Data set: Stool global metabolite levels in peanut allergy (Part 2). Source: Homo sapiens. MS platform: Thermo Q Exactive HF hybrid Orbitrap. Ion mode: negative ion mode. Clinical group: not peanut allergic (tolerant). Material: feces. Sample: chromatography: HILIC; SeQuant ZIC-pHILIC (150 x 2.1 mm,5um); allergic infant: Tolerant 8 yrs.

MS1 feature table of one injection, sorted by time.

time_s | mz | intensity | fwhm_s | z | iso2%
320 | 285.0976 | 9.6e4 | 24 | - | -
320 | 214.1078 | 9.6e4 | 26 | - | -
320 | 483.2958 | 9.3e4 | 15 | - | -
320 | 315.1084 | 8.3e4 | 23 | - | -
320 | 119.0599 | 8.0e4 | 22 | - | -
320 | 242.0488 | 7.5e4 | 13 | - | -
320 | 287.1498 | 7.3e4 | 6 | - | -
320 | 327.1079 | 7.1e4 | 10 | - | -
321 | 138.0552 | 2.1e5 | 17 | - | -
321 | 185.0562 | 1.8e5 | 23 | - | -
321 | 157.1225 | 1.4e5 | 13 | - | -
321 | 114.0552 | 1.2e5 | 13 | - | -
321 | 178.4420 | 1.2e5 | 12 | - | -
321 | 268.1676 | 1.2e5 | 26 | - | -
321 | 135.0730 | 8.3e4 | 7 | - | -
321 | 147.0648 | 7.6e4 | 7 | - | -
321 | 183.7736 | 4.0e4 | 30 | - | -
323 | 231.1345 | 2.5e5 | 16 | - | -
323 | 392.1198 | 2.3e5 | 29 | - | -
323 | 133.9908 | 1.7e5 | 13 | - | -
323 | 255.0873 | 1.6e5 | 30 | - | -
323 | 243.0870 | 1.5e5 | 53 | - | -
323 | 247.1546 | 1.2e5 | 14 | - | -
323 | 149.0600 | 1.1e5 | 24 | - | -
323 | 228.0874 | 1.0e5 | 51 | - | -
323 | 88.0391 | 7.7e4 | 7 | - | -
323 | 145.0498 | 7.5e4 | 9 | - | -
323 | 169.0168 | 7.2e4 | 22 | - | -
323 | 227.1033 | 7.0e4 | 35 | - | -
323 | 140.0708 | 6.7e4 | 7 | - | -
323 | 367.2126 | 5.0e4 | 18 | - | -
324 | 231.0870 | 2.5e5 | 115 | - | -
324 | 255.1599 | 2.5e5 | 29 | 2 | -
324 | 470.2292 | 2.3e5 | 26 | 1 | -
324 | 203.0555 | 1.7e5 | 78 | - | -
324 | 153.0299 | 1.5e5 | 14 | - | -
324 | 175.0243 | 1.5e5 | 14 | - | -
324 | 228.0331 | 1.4e5 | 23 | - | -
324 | 258.1544 | 1.3e5 | 37 | - | -
324 | 592.2035 | 1.1e5 | 28 | - | -
324 | 138.0190 | 1.1e5 | 12 | - | -
324 | 235.1125 | 9.9e4 | 17 | - | -
324 | 257.1029 | 9.7e4 | 22 | - | -
324 | 239.0917 | 8.7e4 | 10 | - | -
324 | 157.0690 | 8.2e4 | 10 | - | -
324 | 517.3168 | 7.6e4 | 13 | - | -
324 | 116.0707 | 7.4e4 | 15 | - | -
324 | 114.9354 | 7.4e4 | 6 | - | -
324 | 149.0886 | 7.3e4 | 10 | - | -
324 | 192.0544 | 7.3e4 | 28 | - | -
324 | 270.0985 | 6.3e4 | 24 | - | -
324 | 261.1341 | 6.3e4 | 7 | - | -
324 | 221.0485 | 3.5e4 | 12 | - | -
325 | 190.0969 | 1.7e5 | 13 | - | -
325 | 317.1028 | 1.5e5 | 22 | 1 | -
325 | 509.3117 | 1.4e5 | 14 | - | -
325 | 144.0659 | 1.3e5 | 15 | - | -
325 | 170.1046 | 1.0e5 | 14 | - | -
325 | 511.3274 | 8.7e4 | 12 | - | -
325 | 194.0813 | 6.2e4 | 19 | - | -
325 | 232.0822 | 6.0e4 | 33 | - | -
325 | 245.1467 | 6.0e4 | 32 | - | -
325 | 203.0916 | 5.4e4 | 15 | - | -
325 | 359.2073 | 5.1e4 | 42 | - | -
325 | 143.0886 | 4.6e4 | 21 | - | -
325 | 151.7544 | 4.2e4 | 15 | - | -
327 | 288.1901 | 1.2e5 | 7 | - | -
327 | 269.0780 | 1.0e5 | 12 | - | -
327 | 171.0292 | 9.6e4 | 9 | - | -
327 | 154.0862 | 8.1e4 | 17 | - | -
327 | 167.0342 | 7.5e4 | 12 | - | -
327 | 437.2542 | 7.4e4 | 36 | - | -
327 | 144.0446 | 6.9e4 | 6 | - | -
327 | 109.0397 | 6.6e4 | 23 | - | -
327 | 192.0574 | 6.6e4 | 15 | - | -
327 | 319.1294 | 6.4e4 | 24 | - | -
327 | 163.0947 | 5.7e4 | 14 | - | -
327 | 288.1564 | 5.3e4 | 35 | - | -
327 | 185.1176 | 5.0e4 | 13 | - | -
327 | 333.1342 | 4.9e4 | 11 | - | -
327 | 256.1189 | 4.6e4 | 24 | - | -
327 | 268.0821 | 4.1e4 | 9 | - | -
328 | 133.9910 | 1.4e5 | 4 | - | -
328 | 201.0395 | 1.2e5 | 13 | - | -
328 | 289.1655 | 1.1e5 | 49 | - | -
328 | 159.7545 | 8.6e4 | 33 | - | -
328 | 201.1126 | 8.3e4 | 12 | - | -
328 | 130.0864 | 8.3e4 | 16 | - | -
328 | 111.0190 | 8.0e4 | 11 | - | -
328 | 123.0272 | 7.7e4 | 8 | - | -
328 | 247.0820 | 6.7e4 | 40 | - | -
328 | 177.7699 | 6.5e4 | 23 | - | -
328 | 126.9518 | 6.4e4 | 13 | - | -
328 | 157.0860 | 6.2e4 | 16 | - | -
328 | 171.0659 | 6.1e4 | 26 | - | -
328 | 139.0027 | 5.9e4 | 18 | - | -
328 | 243.6161 | 5.5e4 | 50 | - | -
328 | 281.0817 | 5.2e4 | 8 | - | -
328 | 276.1652 | 4.4e4 | 29 | - | -
328 | 364.1482 | 4.0e4 | 8 | - | -
328 | 184.0432 | 3.7e4 | 21 | - | -
330 | 93.0334 | 1.5e5 | 37 | - | -
330 | 85.0285 | 1.2e5 | 19 | - | -
330 | 299.0704 | 9.1e4 | 32 | - | -
330 | 245.0119 | 5.8e4 | 9 | - | -
330 | 91.0542 | 5.8e4 | 25 | - | -
330 | 301.0926 | 5.4e4 | 6 | - | -
330 | 155.0342 | 5.1e4 | 8 | - | -
330 | 185.0814 | 5.0e4 | 27 | - | -
330 | 274.0933 | 4.9e4 | 29 | - | -
330 | 184.4458 | 4.8e4 | 15 | - | -
330 | 250.1569 | 4.6e4 | 15 | - | -
330 | 305.0876 | 4.5e4 | 11 | - | -
330 | 230.1029 | 4.4e4 | 19 | - | -
330 | 297.1707 | 4.4e4 | 15 | - | -
330 | 277.1196 | 3.9e4 | 24 | - | -
330 | 258.1457 | 3.7e4 | 7 | - | -
331 | 169.7705 | 2.1e5 | 30 | - | -
331 | 222.0766 | 1.2e5 | 29 | - | -
331 | 201.0769 | 1.0e5 | 38 | - | -
331 | 258.1551 | 9.4e4 | 18 | - | -
331 | 143.0343 | 9.1e4 | 12 | - | -
331 | 126.9523 | 8.8e4 | 9 | - | -
331 | 331.0819 | 8.1e4 | 25 | - | -
331 | 239.1285 | 7.7e4 | 15 | - | -
331 | 168.4264 | 7.5e4 | 26 | - | -
331 | 241.1080 | 6.8e4 | 24 | - | -
331 | 281.1028 | 6.6e4 | 12 | - | -
331 | 167.0350 | 6.4e4 | 6 | - | -
331 | 269.1394 | 5.6e4 | 5 | - | -
331 | 185.0089 | 5.5e4 | 12 | - | -
331 | 325.0863 | 4.9e4 | 10 | - | -
331 | 355.1035 | 4.8e4 | 10 | - | -
331 | 254.0494 | 4.7e4 | 7 | - | -
331 | 95.9791 | 4.5e4 | 13 | - | -
331 | 180.0660 | 4.5e4 | 24 | - | -
331 | 199.1697 | 4.1e4 | 37 | - | -
331 | 329.1828 | 3.8e4 | 15 | - | -
331 | 151.0606 | 3.7e4 | 17 | - | -
331 | 343.1033 | 3.7e4 | 19 | - | -
332 | 144.9748 | 1.7e5 | 14 | - | -
332 | 212.0325 | 1.3e5 | 22 | - | -
332 | 157.0502 | 1.0e5 | 15 | - | -
332 | 144.0661 | 9.1e4 | 14 | - | -
332 | 225.0876 | 6.2e4 | 44 | - | -
332 | 289.0930 | 5.8e4 | 38 | - | -
332 | 139.0030 | 5.7e4 | 7 | - | -
332 | 199.0969 | 5.4e4 | 12 | - | -
332 | 240.0874 | 4.7e4 | 12 | - | -
332 | 191.0995 | 4.7e4 | 11 | - | -
332 | 176.0710 | 4.6e4 | 40 | - | -
332 | 204.0662 | 4.5e4 | 19 | - | -
332 | 251.1034 | 4.1e4 | 15 | - | -
332 | 161.0811 | 4.0e4 | 15 | - | -
333 | 135.0444 | 8.1e4 | 17 | - | -
333 | 144.0449 | 7.2e4 | 18 | - | -
333 | 114.9355 | 7.1e4 | 19 | - | -
333 | 220.1387 | 7.0e4 | 45 | - | -
333 | 88.0395 | 6.3e4 | 14 | - | -
333 | 225.0772 | 6.3e4 | 19 | - | -
333 | 239.0752 | 6.2e4 | 21 | - | -
333 | 96.9687 | 5.6e4 | 36 | - | -
333 | 145.0501 | 5.1e4 | 12 | - | -
333 | 219.1232 | 5.0e4 | 39 | - | -
333 | 123.9013 | 5.0e4 | 12 | - | -
333 | 344.2157 | 4.7e4 | 22 | - | -
333 | 240.0990 | 4.4e4 | 15 | - | -
333 | 262.1491 | 4.1e4 | 21 | - | -
333 | 229.1078 | 3.5e4 | 10 | - | -
335 | 184.1091 | 1.1e5 | 23 | - | -
335 | 114.5694 | 7.4e4 | 18 | - | -
335 | 341.1965 | 5.6e4 | 16 | - | -
335 | 155.0707 | 5.1e4 | 32 | - | -
335 | 145.0137 | 3.6e4 | 18 | - | -
336 | 190.0987 | 1.6e5 | 23 | 1 | -
336 | 121.0287 | 1.2e5 | 12 | - | -
336 | 157.1229 | 1.1e5 | 18 | - | -
336 | 130.0866 | 9.5e4 | 9 | - | -
336 | 119.0165 | 6.7e4 | 14 | - | -
336 | 147.0657 | 5.9e4 | 5 | - | -
336 | 170.1051 | 5.8e4 | 16 | - | -
336 | 175.0246 | 5.0e4 | 12 | - | -
336 | 151.0393 | 4.1e4 | 14 | - | -
336 | 98.0237 | 3.9e4 | 31 | - | -
336 | 91.0388 | 3.7e4 | 39 | - | -
336 | 158.0448 | 3.5e4 | 11 | - | -
337 | 168.0133 | 2.0e5 | 18 | - | -
337 | 190.0038 | 1.8e5 | 8 | - | -
337 | 309.1244 | 9.0e4 | 29 | 1 | -
337 | 115.0756 | 8.5e4 | 23 | - | -
337 | 165.9787 | 7.7e4 | 16 | - | -
337 | 129.0551 | 5.9e4 | 9 | - | -
337 | 212.0924 | 3.8e4 | 20 | - | -
337 | 137.9939 | 3.7e4 | 12 | - | -
337 | 153.0551 | 3.7e4 | 44 | - | -
339 | 184.1085 | 1.1e5 | 20 | - | -
339 | 143.0345 | 9.1e4 | 30 | - | -
339 | 114.0553 | 4.5e4 | 25 | - | -
339 | 137.0195 | 3.7e4 | 16 | - | -
339 | 197.1177 | 3.5e4 | 36 | - | -
